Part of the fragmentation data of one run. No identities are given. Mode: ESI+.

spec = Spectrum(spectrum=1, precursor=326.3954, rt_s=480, msms=[(109.082, 40), (140.832, 37), (149.133, 67), (150.107, 38), (184.209, 96), (186.220, 1000), (187.223, 132)])

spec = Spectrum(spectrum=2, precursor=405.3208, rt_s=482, msms=[(123.081, 57), (150.068, 23), (151.075, 1000), (152.079, 108), (177.090, 32), (191.107, 169), (205.121, 34)])

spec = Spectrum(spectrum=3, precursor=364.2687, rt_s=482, msms=[(95.085, 80), (105.068, 68), (108.045, 140), (109.099, 63), (133.102, 49), (136.040, 1000), (137.039, 83), (154.052, 66), (164.037, 56), (173.134, 51), (203.183, 58), (211.206, 84), (346.234, 146), (347.239, 78)])

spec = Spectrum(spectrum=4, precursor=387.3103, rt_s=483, msms=[(149.093, 54), (151.075, 305), (160.088, 61), (163.110, 88), (173.096, 60), (175.075, 62), (175.112, 204), (176.085, 141), (177.090, 246), (178.095, 81), (189.126, 91), (191.107, 1000), (192.110, 186), (205.121, 253)])

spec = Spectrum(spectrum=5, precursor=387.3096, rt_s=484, msms=[(135.080, 73), (145.102, 44), (151.076, 394), (163.112, 51), (173.096, 85), (175.112, 241), (176.085, 102), (177.091, 284), (178.098, 42), (189.127, 72), (191.107, 1000), (192.110, 135), (205.124, 224), (329.205, 44)])

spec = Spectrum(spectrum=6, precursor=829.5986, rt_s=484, msms=[(161.098, 22), (277.217, 57), (377.264, 33), (426.275, 1000), (427.280, 885), (428.284, 148), (479.320, 38), (574.324, 28)])

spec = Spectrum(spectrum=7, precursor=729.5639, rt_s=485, msms=[(317.244, 89), (362.308, 34), (363.305, 22), (375.251, 972), (376.252, 248), (377.266, 1000), (378.273, 182), (387.240, 20)])

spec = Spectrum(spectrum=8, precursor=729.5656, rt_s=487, msms=[(197.120, 71), (206.125, 27), (243.144, 31), (263.236, 30), (337.206, 91), (337.274, 24), (374.259, 294), (374.761, 151), (375.252, 285), (376.254, 49), (377.266, 1000), (378.269, 165)])

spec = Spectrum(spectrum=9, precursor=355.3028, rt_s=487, msms=[(93.069, 334), (95.085, 1000), (105.069, 362), (109.101, 894), (119.086, 394), (121.100, 480), (123.118, 375), (133.100, 511), (147.116, 349), (161.132, 382), (163.148, 275), (175.148, 292), (245.228, 620), (263.237, 641)])

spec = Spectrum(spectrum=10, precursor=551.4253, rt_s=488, msms=[(131.003, 102), (149.012, 237), (167.023, 199), (197.121, 206), (206.126, 63), (243.147, 65), (263.238, 127), (319.194, 204), (337.205, 1000), (337.273, 79), (338.208, 213), (355.215, 107), (374.259, 172), (374.763, 86)])

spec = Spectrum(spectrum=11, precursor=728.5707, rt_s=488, msms=[(197.120, 159), (206.125, 67), (243.145, 78), (263.236, 42), (319.194, 37), (337.206, 171), (337.273, 40), (338.209, 36), (374.259, 884), (374.761, 384), (375.258, 174), (377.267, 1000), (378.269, 94), (393.231, 46)])

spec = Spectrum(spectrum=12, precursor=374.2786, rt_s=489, msms=[(95.086, 71), (107.084, 38), (109.102, 40), (119.085, 36), (131.001, 142), (149.013, 163), (167.023, 198), (175.148, 45), (263.238, 58), (319.194, 247), (320.198, 58), (337.206, 1000), (338.208, 153), (355.215, 89)])

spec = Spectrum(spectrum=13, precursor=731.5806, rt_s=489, msms=[(197.121, 41), (243.145, 21), (337.206, 53), (374.259, 182), (374.761, 101), (375.256, 69), (377.267, 1000), (378.270, 225), (379.274, 30)])

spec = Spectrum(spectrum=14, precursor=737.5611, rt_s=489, msms=[(175.148, 128), (243.017, 174), (245.227, 495), (257.033, 135), (263.236, 1000), (264.238, 209), (335.168, 922), (336.170, 152), (337.274, 378), (379.274, 128), (409.199, 304), (411.204, 557), (412.207, 191), (413.199, 259)])

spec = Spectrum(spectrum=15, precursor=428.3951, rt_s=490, msms=[(85.029, 1000), (144.101, 219), (145.100, 84), (151.076, 305), (165.094, 154), (177.096, 156), (191.105, 214), (205.123, 258), (267.267, 68), (285.281, 92), (311.290, 173), (337.205, 258), (369.297, 316), (370.299, 88)])

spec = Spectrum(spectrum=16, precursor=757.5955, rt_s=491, msms=[(184.073, 55), (375.251, 732), (376.255, 198), (377.267, 339), (378.268, 88), (403.281, 1000), (404.285, 271), (405.297, 49), (407.274, 32)])

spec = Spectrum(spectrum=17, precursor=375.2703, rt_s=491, msms=[(81.070, 413), (105.073, 392), (108.038, 304), (120.985, 315), (131.001, 357), (136.040, 1000), (154.048, 491), (167.023, 443), (227.081, 376), (317.170, 320), (337.207, 922), (338.203, 291), (349.209, 349), (355.219, 307)])

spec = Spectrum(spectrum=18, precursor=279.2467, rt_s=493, msms=[(81.070, 204), (91.054, 206), (93.070, 160), (95.084, 1000), (105.068, 106), (107.084, 302), (108.089, 172), (109.101, 607), (110.104, 107), (119.084, 121), (123.116, 249), (133.101, 219), (145.101, 212), (147.115, 121)])

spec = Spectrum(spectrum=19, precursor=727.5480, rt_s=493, msms=[(375.251, 1000), (376.254, 194), (377.266, 156)])

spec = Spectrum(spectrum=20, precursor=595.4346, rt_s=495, msms=[(95.086, 35), (109.101, 53), (159.105, 41), (165.091, 132), (297.204, 32), (315.219, 32), (317.180, 1000), (318.182, 313), (319.182, 38), (335.189, 960), (336.190, 211), (339.286, 89), (358.201, 70), (511.367, 45)])

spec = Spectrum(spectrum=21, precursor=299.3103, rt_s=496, msms=[(79.054, 84), (81.068, 80), (93.071, 140), (94.076, 30), (95.085, 1000), (96.087, 155), (97.098, 84), (107.085, 47), (109.100, 656), (110.103, 36), (123.116, 185), (148.075, 41), (151.148, 34), (191.022, 38)])

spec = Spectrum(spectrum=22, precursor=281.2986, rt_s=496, msms=[(79.052, 51), (81.070, 244), (93.069, 61), (95.085, 1000), (96.090, 83), (109.100, 548), (111.113, 86), (123.118, 116)])

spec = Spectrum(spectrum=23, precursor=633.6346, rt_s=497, msms=[(81.069, 135), (95.085, 900), (97.101, 319), (109.101, 1000), (111.116, 379), (123.116, 637), (125.132, 127), (137.132, 443), (151.148, 180), (207.212, 136), (263.274, 637), (281.285, 710), (282.287, 131), (299.296, 375)])

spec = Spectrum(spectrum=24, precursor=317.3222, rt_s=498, msms=[(79.055, 24), (81.068, 178), (82.075, 23), (83.085, 31), (93.069, 67), (95.085, 1000), (96.088, 99), (97.102, 76), (109.101, 517), (110.104, 65), (111.117, 34), (123.117, 114), (137.132, 57), (207.210, 26)])

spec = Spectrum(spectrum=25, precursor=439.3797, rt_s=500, msms=[(95.085, 155), (107.084, 168), (109.101, 244), (119.084, 156), (121.101, 205), (135.115, 180), (147.117, 170), (149.135, 156), (189.163, 662), (191.180, 393), (201.164, 236), (203.180, 1000), (204.182, 211), (205.196, 191)])

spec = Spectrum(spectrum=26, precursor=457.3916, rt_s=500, msms=[(109.100, 93), (119.084, 102), (121.102, 122), (135.117, 108), (147.117, 119), (161.133, 118), (175.150, 97), (189.164, 302), (191.180, 644), (203.181, 1000), (204.183, 141), (205.197, 97), (249.181, 133), (437.287, 105)])

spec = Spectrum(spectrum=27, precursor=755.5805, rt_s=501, msms=[(374.306, 30), (375.251, 1000), (376.255, 225), (377.259, 40), (399.252, 113), (400.253, 54), (401.266, 176), (402.268, 27), (403.282, 603), (404.286, 145)])

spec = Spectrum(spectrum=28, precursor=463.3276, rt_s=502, msms=[(147.117, 99), (149.097, 315), (151.078, 154), (165.090, 1000), (166.060, 56), (166.099, 131), (201.168, 56), (205.125, 115), (215.145, 62), (265.074, 61), (361.275, 61), (385.284, 57), (403.282, 688), (404.282, 80)])

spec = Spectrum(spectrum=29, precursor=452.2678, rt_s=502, msms=[(145.101, 199), (165.088, 915), (166.051, 346), (173.060, 349), (196.058, 234), (215.110, 1000), (216.111, 436), (250.146, 202), (257.149, 258), (281.189, 227), (299.198, 362), (434.245, 497), (435.241, 270), (436.283, 355)])

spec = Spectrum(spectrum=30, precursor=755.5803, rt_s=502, msms=[(374.305, 22), (375.251, 1000), (376.256, 219), (377.259, 29), (401.267, 73), (402.271, 24), (403.282, 533), (404.287, 164)])

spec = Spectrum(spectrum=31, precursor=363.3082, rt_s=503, msms=[(105.070, 778), (119.085, 854), (121.102, 556), (131.086, 563), (133.101, 1000), (135.116, 813), (145.101, 905), (159.117, 616), (161.131, 526), (173.132, 703), (187.148, 598), (189.165, 787), (203.181, 485), (285.258, 865)])

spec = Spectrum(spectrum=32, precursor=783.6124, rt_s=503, msms=[(343.261, 27), (375.252, 30), (401.266, 102), (402.270, 23), (403.282, 1000), (404.286, 263), (405.289, 37), (431.243, 21), (433.257, 38)])

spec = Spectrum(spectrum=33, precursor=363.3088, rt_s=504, msms=[(105.069, 837), (119.085, 750), (121.101, 593), (131.085, 596), (133.101, 758), (135.117, 720), (145.101, 913), (147.117, 565), (159.117, 524), (173.133, 651), (187.149, 490), (189.165, 640), (203.180, 541), (285.259, 1000)])

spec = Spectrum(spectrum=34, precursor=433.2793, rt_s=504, msms=[(81.072, 111), (93.067, 123), (95.087, 147), (109.101, 135), (119.086, 168), (135.116, 85), (151.076, 1000), (165.092, 163), (171.114, 70), (191.106, 103), (249.222, 136), (373.234, 878), (374.241, 198), (375.242, 132)])

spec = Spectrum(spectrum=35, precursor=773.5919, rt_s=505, msms=[(333.243, 37), (343.259, 46), (393.262, 972), (394.266, 246), (395.265, 21), (401.269, 105), (402.272, 34), (403.283, 1000), (404.287, 257), (405.286, 44)])

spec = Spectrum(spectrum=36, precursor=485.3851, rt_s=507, msms=[(114.092, 1000), (133.104, 312), (165.093, 353), (185.164, 246), (260.171, 251), (301.062, 235), (321.278, 762), (322.280, 282), (337.270, 293), (356.331, 613), (357.347, 251), (467.325, 243), (482.355, 273), (483.357, 246)])

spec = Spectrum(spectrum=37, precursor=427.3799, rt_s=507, msms=[(119.082, 55), (149.094, 200), (165.090, 1000), (166.094, 69), (177.089, 121), (189.092, 346), (191.108, 107), (201.125, 61), (203.107, 835), (204.113, 206), (205.123, 130), (217.126, 104), (231.139, 88), (410.305, 106)])

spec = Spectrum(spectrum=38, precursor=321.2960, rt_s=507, msms=[(93.067, 50), (95.049, 407), (95.085, 107), (105.067, 44), (109.066, 58), (109.097, 51), (113.059, 1000), (114.062, 85), (121.100, 62), (131.087, 73), (133.101, 49), (135.117, 51), (145.105, 78), (239.202, 72)])

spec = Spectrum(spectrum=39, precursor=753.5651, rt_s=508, msms=[(125.020, 29), (375.252, 920), (376.255, 188), (377.260, 32), (401.266, 1000), (402.270, 235), (403.282, 121)])

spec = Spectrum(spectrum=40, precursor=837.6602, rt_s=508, msms=[(184.072, 49), (365.166, 34), (375.191, 31), (375.253, 197), (376.249, 48), (377.260, 33), (401.276, 34), (483.304, 50), (483.352, 58), (484.353, 156), (485.359, 1000), (486.301, 43), (486.365, 442), (487.360, 62)])

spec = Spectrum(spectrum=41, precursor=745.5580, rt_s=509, msms=[(125.020, 24), (333.243, 25), (375.251, 1000), (376.255, 237), (377.257, 26), (393.262, 904), (394.266, 211), (395.267, 30)])

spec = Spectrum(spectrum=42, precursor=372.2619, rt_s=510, msms=[(95.084, 663), (98.975, 314), (107.085, 266), (109.100, 328), (113.061, 1000), (123.115, 287), (125.021, 219), (134.998, 294), (135.116, 402), (177.009, 221), (275.237, 210), (293.250, 420), (349.207, 645), (367.210, 208)])

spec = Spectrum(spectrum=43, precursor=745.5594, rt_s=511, msms=[(125.021, 30), (333.241, 28), (375.251, 1000), (376.254, 222), (377.258, 25), (393.261, 877), (394.265, 218), (395.268, 26)])

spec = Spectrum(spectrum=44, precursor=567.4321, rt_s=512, msms=[(95.087, 290), (109.099, 242), (133.100, 245), (145.084, 252), (161.132, 425), (163.146, 330), (201.165, 697), (203.179, 689), (215.179, 252), (217.191, 234), (229.194, 267), (269.226, 342), (423.359, 1000), (424.367, 307)])

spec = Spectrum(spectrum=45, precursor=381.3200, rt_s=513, msms=[(95.086, 491), (105.069, 850), (107.085, 584), (117.070, 494), (119.085, 542), (121.101, 801), (131.086, 1000), (133.102, 458), (135.117, 510), (145.101, 816), (147.117, 503), (159.116, 364), (161.132, 391), (173.132, 568)])

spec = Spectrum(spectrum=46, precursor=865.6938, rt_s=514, msms=[(227.107, 25), (321.277, 40), (403.283, 271), (404.284, 60), (483.342, 104), (484.352, 210), (485.359, 1000), (486.286, 21), (486.364, 327), (487.367, 44)])

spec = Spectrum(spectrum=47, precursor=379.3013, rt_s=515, msms=[(91.053, 227), (95.084, 184), (105.069, 227), (107.084, 155), (108.046, 150), (109.103, 243), (117.072, 219), (131.086, 413), (133.102, 174), (135.117, 165), (136.040, 1000), (145.102, 388), (173.132, 213), (187.148, 149)])

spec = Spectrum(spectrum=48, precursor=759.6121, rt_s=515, msms=[(184.073, 80), (375.253, 40), (379.282, 210), (380.286, 76), (401.267, 145), (402.268, 49), (403.282, 1000), (404.286, 254), (405.290, 82)])

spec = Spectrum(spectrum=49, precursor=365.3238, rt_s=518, msms=[(81.070, 230), (91.053, 362), (93.069, 680), (95.085, 1000), (105.069, 314), (107.086, 562), (109.100, 696), (119.084, 232), (121.101, 729), (123.116, 140), (133.100, 408), (135.116, 365), (147.118, 255), (149.133, 259)])

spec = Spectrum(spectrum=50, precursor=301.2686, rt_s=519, msms=[(91.054, 399), (93.068, 316), (95.049, 1000), (95.085, 245), (105.069, 472), (107.048, 203), (107.085, 274), (117.069, 280), (119.085, 287), (121.101, 202), (129.067, 194), (131.086, 247), (133.101, 202), (171.117, 189)])

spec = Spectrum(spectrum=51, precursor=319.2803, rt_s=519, msms=[(91.054, 495), (93.068, 549), (95.048, 346), (95.085, 731), (105.070, 1000), (107.086, 549), (117.069, 418), (119.085, 638), (121.101, 366), (129.070, 360), (131.085, 701), (133.101, 446), (135.116, 606), (145.102, 611)])

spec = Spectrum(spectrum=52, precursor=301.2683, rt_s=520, msms=[(91.054, 283), (93.070, 182), (95.049, 1000), (95.085, 190), (105.069, 296), (107.049, 225), (107.086, 105), (117.069, 157), (119.085, 123), (121.064, 150), (129.069, 184), (131.085, 226), (145.101, 139), (157.101, 102)])

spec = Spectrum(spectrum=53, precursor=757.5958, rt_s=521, msms=[(301.253, 33), (368.248, 32), (375.221, 40), (379.282, 249), (380.285, 71), (398.258, 151), (398.759, 62), (399.220, 28), (399.264, 22), (401.267, 1000), (402.270, 259), (403.273, 38), (417.232, 26)])

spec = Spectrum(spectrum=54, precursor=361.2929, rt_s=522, msms=[(91.054, 132), (93.070, 137), (95.049, 1000), (95.085, 167), (105.068, 133), (107.048, 215), (107.085, 145), (117.069, 88), (119.085, 114), (121.065, 117), (121.101, 89), (131.085, 161), (135.081, 100), (145.100, 99)])

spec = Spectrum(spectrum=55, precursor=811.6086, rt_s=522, msms=[(401.267, 209), (402.271, 40), (433.292, 1000), (434.297, 263), (435.299, 36)])

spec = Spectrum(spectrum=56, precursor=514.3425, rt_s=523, msms=[(134.060, 371), (160.039, 545), (178.050, 1000), (196.062, 189), (238.073, 651), (242.120, 129), (256.263, 185), (283.265, 213), (354.242, 355), (372.256, 769), (373.256, 233), (412.283, 701), (413.293, 144), (436.279, 108)])

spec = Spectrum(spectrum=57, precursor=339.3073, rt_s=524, msms=[(79.053, 68), (81.070, 335), (91.054, 140), (93.070, 162), (95.085, 1000), (96.093, 69), (107.084, 254), (109.101, 484), (121.102, 344), (123.117, 197), (135.118, 202), (149.133, 69), (203.180, 116), (311.187, 87)])

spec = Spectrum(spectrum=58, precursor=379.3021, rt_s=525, msms=[(95.046, 593), (95.085, 407), (113.055, 1000), (114.060, 282), (119.086, 319), (121.099, 974), (129.067, 496), (135.122, 285), (159.119, 544), (199.154, 285), (219.211, 289), (311.187, 541), (329.202, 392)])

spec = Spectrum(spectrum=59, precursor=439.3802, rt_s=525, msms=[(95.084, 154), (107.084, 124), (109.099, 130), (119.085, 122), (133.101, 169), (135.116, 204), (147.117, 208), (149.131, 216), (189.164, 522), (191.180, 480), (201.164, 195), (203.180, 1000), (204.183, 220), (205.195, 263)])

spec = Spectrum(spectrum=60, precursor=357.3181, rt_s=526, msms=[(81.070, 158), (91.054, 81), (93.069, 284), (95.085, 1000), (96.086, 90), (97.102, 73), (107.084, 200), (109.101, 607), (121.101, 340), (123.115, 147), (135.117, 325), (149.132, 87), (261.258, 95), (279.267, 61)])

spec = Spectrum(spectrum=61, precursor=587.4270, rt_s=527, msms=[(113.059, 316), (209.045, 135), (209.121, 765), (218.128, 1000), (219.018, 193), (301.253, 352), (333.172, 288), (334.177, 148), (357.211, 289), (375.221, 656), (376.223, 156), (398.261, 315), (399.222, 315), (417.231, 263)])

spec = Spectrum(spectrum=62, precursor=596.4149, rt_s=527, msms=[(95.049, 178), (113.060, 402), (183.030, 206), (187.027, 204), (235.064, 166), (237.078, 174), (249.080, 149), (301.252, 1000), (302.257, 157), (333.172, 770), (334.177, 253), (335.170, 301), (373.182, 313), (435.203, 377)])

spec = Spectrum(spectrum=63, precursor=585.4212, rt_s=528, msms=[(113.059, 517), (209.120, 968), (218.126, 1000), (301.256, 274), (333.174, 230), (333.213, 203), (357.214, 212), (361.207, 161), (375.221, 923), (376.221, 147), (398.258, 397), (398.759, 161), (399.225, 339), (417.233, 337)])

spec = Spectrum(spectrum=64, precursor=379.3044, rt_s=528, msms=[(91.054, 96), (93.070, 106), (95.049, 494), (95.085, 95), (105.070, 96), (107.085, 85), (113.059, 1000), (119.085, 82), (121.101, 116), (131.085, 118), (133.101, 88), (135.117, 148), (136.039, 99), (145.101, 86)])

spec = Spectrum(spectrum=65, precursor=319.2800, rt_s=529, msms=[(91.053, 119), (93.069, 88), (95.048, 499), (95.085, 65), (105.069, 125), (107.084, 73), (113.059, 1000), (114.063, 75), (121.101, 91), (131.085, 98), (133.101, 66), (145.101, 108), (147.117, 71), (159.116, 64)])

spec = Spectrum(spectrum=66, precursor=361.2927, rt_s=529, msms=[(91.054, 155), (93.069, 151), (95.049, 1000), (95.084, 165), (96.052, 114), (105.070, 203), (107.049, 266), (107.084, 162), (117.069, 110), (119.083, 113), (121.064, 134), (121.099, 122), (131.085, 108), (135.117, 103)])

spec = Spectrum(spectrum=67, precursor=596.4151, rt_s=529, msms=[(113.059, 529), (183.032, 184), (187.027, 252), (199.028, 169), (235.063, 217), (301.253, 1000), (302.257, 225), (319.264, 220), (333.172, 786), (334.178, 298), (335.168, 325), (373.183, 375), (435.204, 413), (437.201, 190)])

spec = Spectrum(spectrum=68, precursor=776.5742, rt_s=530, msms=[(209.120, 58), (218.126, 81), (398.259, 171), (398.761, 89), (399.262, 25), (401.266, 1000), (402.270, 117)])

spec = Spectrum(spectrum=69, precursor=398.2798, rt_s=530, msms=[(95.048, 243), (98.975, 282), (113.059, 1000), (116.986, 164), (125.021, 120), (134.996, 126), (135.116, 100), (158.997, 102), (209.119, 252), (218.124, 107), (333.210, 344), (357.210, 254), (375.220, 600), (376.224, 150)])

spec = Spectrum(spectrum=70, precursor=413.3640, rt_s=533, msms=[(109.101, 129), (136.039, 1000), (151.076, 486), (152.034, 728), (154.050, 343), (165.091, 129), (180.027, 215), (191.107, 124), (204.067, 208), (218.081, 213), (222.079, 134), (232.096, 148), (246.111, 149), (264.123, 136)])

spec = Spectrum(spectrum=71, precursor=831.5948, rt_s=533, msms=[(109.100, 145), (154.048, 267), (236.090, 122), (263.238, 207), (264.128, 150), (278.144, 123), (320.183, 147), (334.207, 108), (357.209, 126), (399.223, 360), (416.280, 1000), (417.231, 263), (417.286, 257), (418.228, 113)])

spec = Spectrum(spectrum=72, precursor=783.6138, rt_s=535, msms=[(401.266, 505), (402.270, 133), (403.273, 21), (405.297, 1000), (406.301, 57), (421.261, 27)])

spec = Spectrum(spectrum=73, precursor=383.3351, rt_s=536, msms=[(91.054, 360), (93.069, 454), (95.085, 943), (105.069, 374), (107.085, 520), (109.101, 791), (119.085, 367), (121.100, 1000), (133.101, 490), (135.117, 870), (147.116, 383), (149.132, 330), (161.131, 285), (323.295, 325)])

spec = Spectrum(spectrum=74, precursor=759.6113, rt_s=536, msms=[(377.266, 1000), (378.270, 239), (379.272, 34), (402.267, 20), (405.297, 769), (406.301, 211), (407.306, 27)])

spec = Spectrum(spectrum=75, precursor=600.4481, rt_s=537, msms=[(119.086, 273), (145.102, 398), (147.079, 260), (157.102, 505), (165.091, 512), (171.115, 258), (185.132, 297), (197.131, 344), (203.143, 455), (221.154, 1000), (233.154, 409), (255.175, 297), (303.197, 377), (352.241, 509)])

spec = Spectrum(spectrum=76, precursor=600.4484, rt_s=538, msms=[(119.086, 299), (145.101, 450), (157.101, 506), (165.091, 760), (171.115, 304), (173.133, 289), (175.111, 356), (185.134, 405), (197.133, 405), (203.144, 698), (221.153, 1000), (233.153, 384), (303.197, 467), (352.241, 521)])

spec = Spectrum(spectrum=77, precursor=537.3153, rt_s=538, msms=[(435.252, 128), (436.261, 77), (437.270, 280), (438.273, 110), (449.240, 96), (463.247, 135), (494.269, 80), (508.253, 113), (509.293, 1000), (510.294, 391), (511.292, 97), (521.240, 120), (522.258, 165), (523.270, 89)])

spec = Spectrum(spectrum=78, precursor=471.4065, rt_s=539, msms=[(95.067, 389), (97.103, 342), (131.086, 358), (134.060, 423), (155.143, 408), (178.049, 1000), (196.059, 673), (208.057, 342), (339.217, 454), (408.281, 350)])

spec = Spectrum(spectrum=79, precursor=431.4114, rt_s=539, msms=[(121.099, 23), (149.096, 1000), (150.096, 141), (175.112, 65), (189.128, 367), (190.134, 55), (203.144, 73), (210.077, 22), (413.379, 36)])

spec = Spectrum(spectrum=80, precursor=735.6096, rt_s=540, msms=[(244.152, 28), (376.274, 46), (376.774, 31), (377.266, 288), (378.267, 89), (379.281, 1000), (380.285, 238), (381.286, 33)])

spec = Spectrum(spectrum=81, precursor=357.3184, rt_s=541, msms=[(79.054, 154), (93.070, 271), (95.085, 461), (97.100, 223), (107.085, 515), (109.100, 442), (121.101, 894), (135.116, 1000), (139.111, 157), (149.131, 512), (163.148, 146), (247.242, 546), (265.253, 401), (339.292, 293)])

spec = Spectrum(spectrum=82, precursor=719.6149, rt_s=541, msms=[(360.279, 27), (360.784, 25), (363.288, 1000), (364.291, 229), (365.295, 37), (377.267, 260), (378.269, 70), (379.284, 264), (380.286, 84)])

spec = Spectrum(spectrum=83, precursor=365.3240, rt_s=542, msms=[(91.053, 378), (93.069, 714), (95.084, 1000), (105.069, 365), (107.085, 698), (109.100, 676), (119.086, 285), (121.101, 863), (123.114, 175), (133.100, 513), (135.116, 642), (147.116, 302), (149.130, 209), (175.149, 235)])

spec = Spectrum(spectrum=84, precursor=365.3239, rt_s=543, msms=[(91.054, 475), (93.069, 602), (95.085, 1000), (105.069, 475), (107.085, 654), (109.100, 615), (119.086, 349), (121.101, 710), (123.115, 180), (133.100, 409), (135.117, 537), (147.117, 319), (149.133, 198), (161.133, 188)])

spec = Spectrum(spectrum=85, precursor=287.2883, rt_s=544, msms=[(91.054, 624), (93.070, 609), (95.084, 320), (105.070, 736), (107.085, 663), (109.100, 260), (119.085, 755), (121.100, 820), (133.101, 1000), (135.116, 697), (147.116, 984), (149.132, 323), (161.132, 498), (175.150, 575)])

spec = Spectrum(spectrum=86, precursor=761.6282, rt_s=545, msms=[(305.284, 25), (377.267, 198), (378.270, 52), (379.282, 454), (380.285, 108), (405.298, 1000), (406.301, 259), (407.304, 36)])

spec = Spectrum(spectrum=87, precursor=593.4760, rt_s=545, msms=[(98.975, 254), (121.101, 213), (134.997, 115), (176.987, 125), (211.134, 338), (321.210, 219), (361.242, 207), (363.222, 1000), (364.224, 166), (379.255, 170), (402.293, 236), (403.255, 179), (421.264, 274), (481.281, 209)])

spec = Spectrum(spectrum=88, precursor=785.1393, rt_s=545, msms=[(401.267, 101), (402.281, 43), (405.298, 1000), (406.301, 151)])

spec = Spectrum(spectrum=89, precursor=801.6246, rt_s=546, msms=[(154.049, 25), (359.256, 51), (405.298, 465), (406.300, 144), (407.302, 21), (416.279, 65), (417.285, 20), (419.277, 1000), (420.280, 251), (421.279, 27)])

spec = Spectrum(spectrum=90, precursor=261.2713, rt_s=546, msms=[(77.039, 126), (91.054, 730), (92.057, 110), (93.070, 1000), (95.082, 117), (98.973, 104), (105.070, 220), (107.086, 600), (108.088, 202), (109.100, 105), (121.104, 264), (134.106, 98), (135.118, 287), (149.131, 123)])

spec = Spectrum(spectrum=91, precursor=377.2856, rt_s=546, msms=[(91.055, 382), (95.047, 524), (98.976, 442), (105.069, 396), (107.087, 459), (113.056, 1000), (121.068, 431), (121.099, 793), (131.085, 654), (134.997, 493), (135.114, 351), (145.101, 337), (351.215, 572), (352.219, 362)])

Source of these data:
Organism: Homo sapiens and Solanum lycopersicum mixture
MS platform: maXis
Extract: 70/30 methanol/water, SPE Oasis HLB
Serum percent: 0
Material: mixture of human serum (NIST SRM 1950), human fecal extracts and tomato seedling extract
Dataset: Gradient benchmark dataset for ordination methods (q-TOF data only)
